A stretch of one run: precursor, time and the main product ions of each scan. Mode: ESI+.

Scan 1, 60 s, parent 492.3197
475.303:999 474.196:897 483.947:421 483.162:402 404.256:168 358.353:136 419.992:131 432.183:115 436.185:115 448.285:111 462.536:101 447.341:98 457.347:91 421.117:89 480.020:79 406.869:76 439.250:69 476.149:67 470.479:67 458.750:59 431.237:57 413.325:56 430.480:55 400.399:52 456.216:52 379.854:51 435.323:50 451.220:45

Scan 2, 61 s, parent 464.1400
404.935:999 231.969:325 337.142:319 396.174:293 123.054:282 331.327:278 412.376:275 445.989:258 116.970:253 326.142:251 429.769:243 124.936:242 252.012:235 227.237:226

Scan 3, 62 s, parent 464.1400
446.241:999 447.119:629 455.380:298 420.191:127 404.239:101 197.155:81 429.254:77 453.016:69 454.524:64 441.949:53 392.207:48 407.205:48 457.909:46 402.325:44 384.782:43 442.740:42 434.119:40 404.886:38 198.045:38 403.273:34 123.073:34 348.396:33 421.175:32 324.236:32 435.157:32 448.920:32 428.344:31 452.199:31

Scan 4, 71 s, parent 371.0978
355.028:999 259.066:173 353.154:103 241.190:57 129.012:45 268.166:44 354.208:41 146.967:32

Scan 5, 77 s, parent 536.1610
299.059:999 281.049:644 149.043:437 415.032:348 344.973:235 359.025:153 167.054:142 221.082:102 223.062:82 341.014:80 520.913:65 239.093:52 326.964:34 225.041:30

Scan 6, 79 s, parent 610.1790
285.007:999 355.066:794 221.082:462 299.059:428 149.044:334 281.049:264 239.092:226 400.981:219 418.991:143 344.974:142 91.057:120 167.054:97 225.041:62 266.996:58 415.034:56 268.977:46 359.026:29

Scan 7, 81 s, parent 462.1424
445.087:999 443.947:233 453.186:80 453.836:39 427.248:33 418.071:32 404.276:28 434.228:24 446.059:24

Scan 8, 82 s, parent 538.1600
301.056:999 299.059:780 149.043:645 283.046:562 417.031:495 281.049:479 300.059:399 521.913:271 346.971:265 282.048:255 167.054:193 361.022:172 522.912:155 460.948:139 151.040:138 221.082:134 353.266:110 223.063:110 344.973:108 359.026:100 415.034:90 150.042:85 416.033:70 343.010:64 225.057:63 502.049:62 520.021:61 360.029:59

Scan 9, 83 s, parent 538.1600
521.147:999 505.125:326 520.229:234 283.006:95 281.007:66 519.475:41 433.371:39 281.985:28 339.295:27 353.295:21

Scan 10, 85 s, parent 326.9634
250.942:999 309.103:181 174.936:84 308.172:46 133.088:31 251.956:29 253.235:28 297.047:25 267.188:23 310.237:22 239.136:21 221.132:21

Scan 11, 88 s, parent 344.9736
327.070:999 317.088:415 226.214:414 327.231:297 120.965:240 233.089:187 95.084:172 313.219:166 275.285:115 288.286:113 330.164:113 162.207:108 187.816:101 211.919:91 104.934:90

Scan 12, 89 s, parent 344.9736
327.139:999 326.279:167 329.067:137 328.233:98 233.010:55 309.257:44 226.230:40 313.255:32 299.107:32 317.222:29 301.127:27 242.904:24 120.859:23 314.192:20

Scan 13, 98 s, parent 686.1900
431.071:999 429.133:439 674.288:421 430.058:344 668.129:286 669.115:223 674.938:155 357.064:147 341.050:117 355.114:108 677.456:85 356.124:82 651.367:80 342.008:78 642.355:78 501.351:67 588.507:67 343.011:63 505.049:51 447.174:49 283.191:46 569.672:45 585.204:44 587.423:44 656.281:38 567.293:37 658.994:34 638.646:31

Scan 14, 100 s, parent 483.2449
465.090:999 415.201:591 466.136:325 227.185:157 474.991:102 474.000:99 439.234:87 447.033:85 423.076:59 199.108:56 341.716:51 397.309:50 472.033:41 467.138:38 421.172:37 453.289:36 295.137:35 451.954:33 385.276:31 370.946:30 405.341:29 243.105:28 438.278:27 378.343:26 411.197:25 480.095:24 448.117:22 143.077:22

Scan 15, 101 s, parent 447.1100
431.058:999 429.187:232 430.097:111 403.236:41 343.035:39 416.241:39 289.045:37 428.113:27 411.354:26 141.120:23 387.119:22 402.240:21

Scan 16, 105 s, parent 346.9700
108.043:999 329.049:233 269.974:78 311.038:53 239.081:42 346.967:40 254.045:33 340.251:30 111.991:29 109.047:28 126.882:28 136.950:26 115.866:26 207.220:25 337.200:25 126.061:22 126.066:21

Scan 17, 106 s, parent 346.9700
328.998:999 108.040:106 303.185:104 330.219:72 311.243:69 287.168:46 305.239:39 304.124:39 330.986:37 337.977:35 286.234:33 285.267:27 300.923:21 151.062:20

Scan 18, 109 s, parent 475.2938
419.222:999 457.292:178 416.286:160 363.102:120 458.160:45 415.219:38 431.242:35 378.924:30 459.067:23 466.152:21

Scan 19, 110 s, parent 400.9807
201.076:999 329.118:976 383.228:963 300.176:323 311.135:292 384.175:276 382.366:260 385.912:232 365.210:223 255.133:188 299.272:183 301.243:122 129.048:109 183.110:108 257.093:95 200.147:89 327.306:77 358.278:72 369.176:68 392.404:68 199.101:67 373.081:66 355.139:62 283.287:62 227.182:55 213.106:53 341.289:49 313.122:46

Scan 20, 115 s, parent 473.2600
455.164:999 456.253:421 412.961:368 431.134:275 464.092:259 451.416:255 429.202:202 417.249:159 375.225:99 401.150:99 438.695:92 464.757:81 462.323:73 387.269:67 400.047:66 374.137:60 416.288:60 437.148:60 419.228:56 432.458:56 411.219:53 415.092:48 388.269:45 340.147:44 397.361:44 467.803:44 427.339:43 402.073:43

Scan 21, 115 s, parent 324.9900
269.129:999 297.007:554 165.086:511 278.810:369 211.128:333 313.002:307 98.983:301 121.100:273 248.756:264 260.773:252

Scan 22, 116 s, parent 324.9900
307.219:999 308.185:194 269.175:168 289.232:119 290.249:115 281.208:113 306.141:110 255.065:103 265.181:91 279.249:88 211.195:70 283.211:57 225.059:49 209.202:44 181.067:42 199.122:41 213.117:37 195.107:36 177.185:34 264.153:33 111.060:32 233.282:32 127.036:30 268.126:30 297.049:29 271.265:29 245.242:28 305.074:28

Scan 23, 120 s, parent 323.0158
323.015:999 304.021:127 305.025:53 295.021:42 251.032:36 98.983:18 175.002:6

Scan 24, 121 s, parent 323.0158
305.202:999 304.246:191 288.025:168 210.955:159 306.029:110 287.315:107 261.198:91 279.131:86 301.024:69 225.143:66 277.134:66 249.138:55 291.909:48 265.254:46 123.158:39 281.015:37 209.934:36 278.294:33 262.136:31 151.027:30 191.228:30 267.064:28 236.148:27 280.200:27 235.129:27 295.005:27 202.020:26 263.211:26

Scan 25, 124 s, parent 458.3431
441.184:999 440.202:620 448.952:268 414.238:130 449.848:129 402.326:125 399.231:94 395.349:84 423.020:79 382.424:78 428.984:71 398.295:67 416.025:61 409.377:59 357.225:59 326.189:55 355.292:53 396.248:50 453.904:50 361.247:48 408.125:48 405.088:47 412.242:46 415.194:42 339.141:36 447.389:36 321.131:36 250.263:35

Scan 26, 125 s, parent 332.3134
314.126:999 315.152:460 122.078:230 290.174:202 254.038:143 256.066:140 304.166:126 272.136:117 297.160:112 254.954:109 323.728:99 270.101:84 252.749:78 284.311:74 108.113:72 273.102:71 203.014:48 296.290:47 247.148:45 288.967:44 261.103:43 240.194:41 260.022:41 224.076:37 245.150:35 287.033:35 305.055:34 189.213:34

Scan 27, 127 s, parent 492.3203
475.215:999 474.104:834 483.147:338 483.842:261 436.196:118 476.180:104 421.712:102 457.209:88 448.078:85 465.265:79 439.350:67 253.084:67 407.176:63 432.217:55 449.141:51 230.045:50 374.223:47 282.156:46 486.890:44 394.184:44 441.660:42 375.276:42 430.162:41 446.209:38 404.362:37 467.789:36 339.303:35 347.176:35

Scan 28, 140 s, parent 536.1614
299.059:999 281.049:669 149.043:430 415.033:333 344.973:251 359.025:140 167.054:127 221.082:117 223.062:87 520.914:84 341.015:79 239.093:51 326.963:31 225.041:26

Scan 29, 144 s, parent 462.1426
445.072:999 444.024:291 453.314:122 441.352:51 416.260:43 426.342:38 439.148:37 429.062:36 347.902:34 457.461:27 439.794:26 417.211:25 402.201:25 402.918:24 440.528:22 418.162:22 345.137:22 325.683:22 433.366:22 434.240:21

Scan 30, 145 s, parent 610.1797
355.067:999 285.007:323 221.082:244 299.059:170 239.093:139 149.044:127 281.049:110 400.982:93 415.032:82 418.993:57 344.974:53 167.054:33 91.056:31 425.323:23 268.977:21

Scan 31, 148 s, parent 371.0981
355.042:999 259.105:154 353.198:104 241.150:42 129.042:37 146.984:32 354.192:32 268.209:26 311.160:24

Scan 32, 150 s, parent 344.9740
327.104:999 326.148:146 329.009:131 327.957:120 301.302:46 299.167:45 315.034:36 233.065:28 335.868:26 241.275:25 313.258:24

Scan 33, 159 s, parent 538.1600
301.056:999 299.059:834 149.043:647 283.046:628 417.031:592 502.051:550 281.049:500 300.060:381 346.971:328 521.914:327 282.049:225 361.024:214 522.912:204 460.946:202 491.084:202 167.054:201 151.040:195 520.075:169 492.083:152 509.093:143 344.973:118 343.014:114 221.083:105 510.097:103 416.031:100 345.973:90 223.062:88 353.266:87

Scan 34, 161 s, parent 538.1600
521.120:999 505.120:312 520.146:291 281.020:81 283.002:75 519.342:44 522.073:40 282.017:40 433.373:27

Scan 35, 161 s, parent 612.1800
357.065:999 355.067:711 285.007:338 356.068:304 221.083:217 287.005:200 301.057:183 299.059:173 149.044:166 239.093:127 281.049:126 223.079:122 222.083:116 420.993:105 286.006:100 283.047:93 417.032:92 402.980:90 167.054:76 346.974:64 413.710:50 401.983:50 240.093:44 105.093:42 151.041:40 606.856:40 285.309:38 91.056:38

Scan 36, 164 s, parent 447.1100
431.083:999 429.084:591 430.087:139 428.111:103 343.053:53 438.690:41 416.360:36 387.215:29 415.324:29 403.258:26 289.114:23 141.171:21 437.704:20

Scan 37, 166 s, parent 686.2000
431.064:999 429.118:423 669.054:380 430.098:341 668.081:212 674.607:168 343.101:124 357.082:122 588.502:117 354.960:112 341.055:75 599.443:56 642.388:55 341.966:54 356.038:44 501.387:40 663.855:33 373.194:32 626.223:31 658.243:31 548.094:30 624.317:29 225.045:28 647.444:27 630.488:26 659.872:26 654.265:26 585.605:25

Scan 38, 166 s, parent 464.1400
404.936:999 445.998:550 341.818:326 187.002:259 395.916:244

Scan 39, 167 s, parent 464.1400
447.080:999 446.124:601 429.180:109 441.992:89 441.059:89 420.048:86 442.827:56 404.170:53 455.247:52 456.203:50 392.462:44 436.007:42 398.666:41 352.179:41 421.412:37 422.105:30 287.161:29 197.104:29 407.219:27 433.345:25 456.996:25 411.306:25 361.134:25 386.121:24 418.355:23 453.087:23 328.855:23 406.005:22

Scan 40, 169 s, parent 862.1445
844.419:999 845.096:978 827.265:863 677.678:342 676.561:319 663.525:224 775.504:202 761.590:165 853.231:154 825.006:151 839.941:142 826.124:139 814.475:123 745.711:117 773.454:108 455.846:98 651.516:97 818.334:94 809.002:93 764.560:91 579.514:83 833.518:83 769.074:79 830.277:78 841.347:77 695.558:74 237.064:71 681.554:68

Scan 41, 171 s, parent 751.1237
734.126:999 716.100:888 733.096:105 716.769:40 566.594:24

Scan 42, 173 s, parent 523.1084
505.131:999 504.481:161 506.191:119 184.071:50 479.282:32 511.836:30 514.291:23 467.191:21 487.382:21 486.477:21 513.509:20

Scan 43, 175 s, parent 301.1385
283.153:999 255.190:320 240.248:304 227.096:200 284.119:179 241.181:179 257.068:165 273.150:158 213.116:101 259.187:92 265.063:80 244.078:73 239.208:69 145.157:55 135.107:50 149.053:49 187.155:48 199.251:46 245.124:45 229.034:41 203.178:41 252.996:38 258.297:36 211.058:36 256.112:35 197.151:32 178.098:31 214.217:28

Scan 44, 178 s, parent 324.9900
165.087:999 269.129:953 297.006:792 255.154:752 306.029:541 211.128:532 313.000:529 252.036:394

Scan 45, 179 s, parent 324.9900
307.189:999 308.198:307 269.127:235 279.143:124 255.166:110 261.225:101 281.155:99 289.280:91 205.156:89 297.099:77 280.204:75 265.143:72 263.972:69 293.167:69 251.280:66 173.160:63 290.196:61 211.102:51 316.120:50 237.163:44 249.190:42 191.242:41 292.270:40 175.038:40 137.123:38 153.133:38 271.940:38 197.169:34

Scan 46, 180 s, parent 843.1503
412.042:999 411.058:737 808.113:313

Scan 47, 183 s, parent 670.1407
412.041:999 238.047:393 635.105:207 654.903:132 347.275:58 234.908:55 95.944:48 230.998:46 402.997:45 147.017:41 137.024:40 135.151:40 152.827:38

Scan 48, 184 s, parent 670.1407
653.185:999 652.326:248 654.085:46 651.263:34 635.372:34 627.330:30 441.529:29 571.472:26 527.026:25 485.458:25 661.182:21 610.085:20

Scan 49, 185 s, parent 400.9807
383.205:999 329.112:855 201.077:709 385.899:446 311.132:223 384.216:217 300.234:197 382.100:183 365.294:157 255.181:125 357.160:112 392.255:101 393.004:85 299.203:83 379.256:80 200.101:79 396.993:79 327.128:76 341.180:73 301.171:72 283.257:57 150.906:57 322.975:52 129.047:48 111.036:48 273.175:47 386.679:46 373.262:45

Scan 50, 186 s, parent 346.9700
108.044:999 329.049:283 254.043:80 311.040:77 269.977:57 109.047:56 239.079:53 314.057:25 232.948:24 329.896:23 247.940:23 253.062:22 177.781:22 249.117:22 136.894:21 143.932:21

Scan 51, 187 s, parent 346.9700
329.113:999 108.074:167 330.124:146 303.121:99 338.377:96 319.244:66 330.981:58 325.074:52 342.800:51 247.118:48 311.380:40 239.125:38 305.260:36 259.107:35 285.174:31 312.118:29 283.240:27 197.080:27 133.099:27 287.241:26 266.134:26 274.791:24 240.079:22 317.037:22

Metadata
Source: Homo sapiens
Instrument: LTQ Orbitrap Velos
Preparation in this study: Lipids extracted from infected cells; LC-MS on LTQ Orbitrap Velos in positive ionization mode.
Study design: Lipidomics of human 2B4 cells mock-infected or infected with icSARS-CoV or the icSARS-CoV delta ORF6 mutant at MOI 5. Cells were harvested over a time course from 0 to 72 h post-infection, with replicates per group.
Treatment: icSARS-CoV delta ORF6 mutant infection
Dose: MOI 5
Time: 24 h post-infection
Material: cells
Strain: 2B4
Method: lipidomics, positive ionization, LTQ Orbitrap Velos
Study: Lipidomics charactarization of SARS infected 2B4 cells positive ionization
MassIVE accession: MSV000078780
